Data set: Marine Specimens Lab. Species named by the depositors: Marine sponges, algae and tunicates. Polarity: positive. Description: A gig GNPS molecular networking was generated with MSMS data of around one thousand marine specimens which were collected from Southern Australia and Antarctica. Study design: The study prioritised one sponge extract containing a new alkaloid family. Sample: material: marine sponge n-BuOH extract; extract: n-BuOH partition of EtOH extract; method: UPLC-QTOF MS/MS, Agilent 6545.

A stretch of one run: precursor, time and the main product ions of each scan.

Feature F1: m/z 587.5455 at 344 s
587.547 100
573.341 11
551.302 6
537.194 12
526.302 22
519.413 8
519.267 11
476.395 17
444.225 8
164.064 8
141.063 11

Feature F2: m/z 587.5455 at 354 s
587.542 100
279.108 2
250.184 2
223.032 2
213.080 11
157.094 20
140.066 21
71.083 20

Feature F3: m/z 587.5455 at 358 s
587.548 100
531.423 13
529.478 4
515.240 4
422.297 6
318.310 18
239.100 2
133.089 6

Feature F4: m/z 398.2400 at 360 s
398.246 100
382.206 10
316.179 11
254.103 2
64.978 22

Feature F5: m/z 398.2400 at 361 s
398.234 53
316.904 21
313.165 10
244.154 5
237.821 17
135.077 44
133.107 11
121.064 11
96.043 24
93.068 16
91.054 100
86.098 20
84.079 13
83.083 19
81.069 30
78.039 39

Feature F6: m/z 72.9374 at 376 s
72.938 78
55.935 100

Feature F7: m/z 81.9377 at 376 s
56.940 19
56.324 3
55.934 100
50.991 22

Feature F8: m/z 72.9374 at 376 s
57.934 40
56.943 9
55.936 100

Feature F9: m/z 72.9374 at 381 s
57.934 28
56.943 8
55.934 100

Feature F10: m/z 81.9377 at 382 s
67.451 13
56.943 16
56.393 3
56.049 8
55.934 100
